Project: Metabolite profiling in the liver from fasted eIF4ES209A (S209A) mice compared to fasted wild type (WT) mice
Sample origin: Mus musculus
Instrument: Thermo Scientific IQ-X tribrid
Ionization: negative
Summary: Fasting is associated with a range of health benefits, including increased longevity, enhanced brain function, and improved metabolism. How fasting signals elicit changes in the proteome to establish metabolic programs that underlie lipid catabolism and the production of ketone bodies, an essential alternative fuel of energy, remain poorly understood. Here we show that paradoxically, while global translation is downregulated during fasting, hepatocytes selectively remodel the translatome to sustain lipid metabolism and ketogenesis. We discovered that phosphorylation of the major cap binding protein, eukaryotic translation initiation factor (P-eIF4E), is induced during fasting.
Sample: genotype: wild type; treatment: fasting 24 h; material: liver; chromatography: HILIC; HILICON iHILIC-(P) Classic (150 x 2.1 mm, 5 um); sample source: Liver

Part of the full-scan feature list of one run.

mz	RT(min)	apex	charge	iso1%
274.141	9.07	6.0e4	1	11
296.008	9.07	4.7e4	-	-
351.057	9.07	2.9e4	-	-
217.119	9.07	2.1e4	-	-
231.135	9.07	2.1e4	-	-
308.081	9.10	4.1e4	-	-
727.112	9.10	2.0e4	-	-
535.037	9.13	1.3e5	1	16
241.012	9.13	7.2e4	-	-
168.991	9.13	5.0e4	-	-
308.099	9.13	4.1e4	-	-
387.010	9.13	4.0e4	-	-
300.040	9.13	3.7e4	-	-
732.234	9.13	2.0e4	-	-
253.086	9.15	1.4e5	1	10
207.114	9.15	4.9e4	1	11
251.104	9.15	4.7e4	-	-
199.001	9.15	4.1e4	-	-
254.034	9.15	2.1e4	-	-
136.007	9.18	5.1e4	-	-
264.055	9.18	4.8e4	-	-
108.486	9.18	3.5e4	-	-
217.980	9.18	3.2e4	-	-
298.046	9.18	1.6e4	-	-
154.018	9.18	1.4e4	-	-
212.033	9.20	8.3e4	-	-
481.050	9.20	4.8e4	1	16
266.009	9.20	2.2e4	-	-
179.020	9.20	2.0e4	-	-
686.123	9.20	1.7e4	1	25
319.044	9.20	1.5e4	-	-
409.176	9.20	1.5e4	-	-
668.147	9.23	2.4e5	1	24
351.105	9.23	8.8e4	1	13
111.020	9.23	6.8e4	1	5
560.591	9.23	4.8e4	2	42
771.247	9.23	4.7e4	1	29
483.076	9.23	3.0e4	3	55
373.392	9.23	3.0e4	3	43
565.099	9.23	2.1e4	-	-
565.089	9.23	1.8e4	-	-
127.897	9.23	1.5e4	-	-
205.035	9.25	4.3e4	-	-
725.618	9.25	4.1e4	1	23
869.223	9.25	2.2e4	1	30
587.029	9.25	2.1e4	-	-
282.028	9.25	1.4e4	-	-
141.261	9.25	1.3e4	-	-
123.902	9.28	1.1e5	-	-
195.051	9.28	8.5e4	1	8
125.900	9.28	5.0e4	-	-
98.967	9.28	3.1e4	-	-
103.999	9.28	2.9e4	-	-
332.081	9.28	2.0e4	-	-
114.936	9.28	1.6e4	-	-
223.046	9.28	1.4e4	-	-
591.044	9.28	1.3e4	-	-
289.115	9.31	6.5e4	1	9
293.136	9.31	5.0e4	1	14
132.030	9.31	3.3e4	-	-
175.036	9.31	3.0e4	-	-
324.094	9.31	1.6e4	-	-
364.082	9.31	1.5e4	-	-
269.091	9.33	4.0e4	-	-
116.983	9.33	2.4e4	-	-
928.105	9.33	2.3e4	-	-
234.062	9.33	2.0e4	-	-
465.150	9.36	9.7e4	1	17
85.029	9.36	7.4e4	-	-
103.004	9.36	3.2e4	-	-
828.208	9.36	2.8e4	-	-
725.109	9.38	2.4e5	1	27
460.028	9.38	5.1e4	1	10
607.106	9.38	2.7e4	1	22
307.151	9.38	2.6e4	-	-
282.084	9.38	2.5e4	-	-
90.514	9.38	2.0e4	-	-
388.047	9.38	2.0e4	-	-
150.042	9.38	1.5e4	-	-
501.131	9.41	2.1e5	1	22
350.092	9.41	1.9e5	1	15
250.062	9.41	7.2e4	2	19
91.030	9.41	5.1e4	-	-
149.009	9.41	4.6e4	-	-
384.033	9.41	4.2e4	-	-
362.030	9.41	3.8e4	-	-
318.119	9.41	3.2e4	-	-
181.024	9.41	2.6e4	-	-
90.512	9.41	1.9e4	-	-
747.090	9.41	1.6e4	-	-
536.069	9.43	4.9e4	1	17
118.999	9.43	3.4e4	-	-
298.093	9.43	2.4e4	-	-
294.065	9.43	2.1e4	-	-
316.034	9.46	1.7e5	1	8
554.136	9.46	3.0e4	1	25
766.052	9.46	2.9e4	1	26
241.059	9.46	2.7e4	-	-
150.971	9.46	2.7e4	-	-
378.086	9.46	2.6e4	-	-
254.034	9.46	2.0e4	-	-
380.102	9.49	3.0e4	-	-
622.080	9.49	2.7e4	-	-
301.093	9.49	2.1e4	-	-
407.124	9.49	1.3e4	-	-
196.895	9.51	7.8e4	-	-
91.030	9.51	4.4e4	-	-
356.999	9.51	3.4e4	-	-
199.001	9.51	3.1e4	-	-
349.054	9.51	1.6e4	-	-
519.052	9.51	1.5e4	-	-
652.171	9.54	1.2e5	1	28
325.582	9.54	5.7e4	2	31
170.997	9.54	2.4e4	-	-
272.000	9.54	2.0e4	-	-
298.024	9.54	1.6e4	-	-
661.073	9.54	1.5e4	-	-
621.037	9.56	4.6e4	1	18
422.088	9.56	3.3e4	-	-
316.104	9.56	2.8e4	-	-
275.089	9.56	1.7e4	-	-
564.063	9.56	1.7e4	-	-
309.087	9.59	2.1e5	1	9
332.110	9.59	1.7e5	1	13
284.978	9.59	6.5e4	2	30
570.964	9.59	4.9e4	1	28
264.474	9.59	4.7e4	-	-
90.971	9.59	4.4e4	-	-
516.973	9.59	4.2e4	2	48
499.116	9.59	4.2e4	1	22
625.935	9.59	3.6e4	1	27
587.979	9.59	3.5e4	1	26
545.968	9.59	2.9e4	1	25
74.994	9.59	2.2e4	-	-
484.028	9.59	1.7e4	-	-
392.903	9.59	1.6e4	-	-
252.491	9.59	1.4e4	-	-
89.027	9.59	1.4e4	-	-
317.099	9.62	8.9e4	1	10
369.067	9.62	3.5e4	-	-
485.065	9.62	2.1e4	-	-
462.092	9.62	1.7e4	-	-
136.965	9.62	1.4e4	-	-
306.065	9.64	1.6e5	1	10
650.156	9.64	5.6e4	1	31
324.574	9.64	5.3e4	2	22
274.093	9.64	3.3e4	-	-
204.999	9.64	2.9e4	-	-
416.142	9.64	1.6e4	-	-
288.084	9.64	1.5e4	-	-
231.110	9.64	1.4e4	-	-
426.022	9.67	2.2e5	1	11
102.056	9.67	1.4e5	1	4
313.004	9.67	1.3e4	-	-
209.030	9.70	2.0e5	1	6
165.040	9.70	1.8e5	1	5
303.084	9.70	5.6e4	-	-
118.999	9.70	5.5e4	-	-
679.194	9.70	2.1e4	1	32
635.013	9.70	1.6e4	-	-
86.025	9.70	1.6e4	-	-
100.988	9.70	1.6e4	-	-
304.079	9.70	1.5e4	-	-
172.025	9.70	1.5e4	-	-
620.020	9.72	2.0e5	1	17
840.045	9.72	7.9e4	1	26
565.048	9.72	7.7e4	1	18
290.100	9.72	7.0e4	-	-
154.975	9.72	4.5e4	-	-
91.030	9.72	4.3e4	-	-
82.452	9.72	4.1e4	-	-
764.048	9.72	2.8e4	1	28
82.454	9.72	2.7e4	-	-
247.057	9.72	2.1e4	-	-
229.047	9.72	1.7e4	-	-
517.126	9.72	1.4e4	-	-
336.076	9.72	1.4e4	-	-
370.979	9.75	4.3e4	-	-
445.016	9.75	1.6e4	-	-
272.078	9.75	1.5e4	-	-
247.082	9.75	1.4e4	-	-
338.067	9.77	8.8e4	1	12
236.024	9.77	2.1e4	-	-
480.093	9.77	1.6e4	-	-
643.117	9.77	1.3e4	-	-
326.021	9.80	2.1e5	2	24
653.155	9.80	2.0e5	1	28
326.074	9.80	2.0e5	2	25
122.044	9.80	3.6e4	-	-
205.035	9.80	2.9e4	-	-
674.027	9.80	2.4e4	-	-
210.972	9.80	2.3e4	-	-
329.513	9.80	2.3e4	-	-
72.450	9.80	2.3e4	-	-
284.911	9.80	1.9e4	-	-
327.073	9.80	1.8e4	-	-
140.967	9.80	1.6e4	-	-
72.451	9.80	1.4e4	-	-
317.088	9.80	1.4e4	-	-
175.025	9.83	3.7e4	-	-
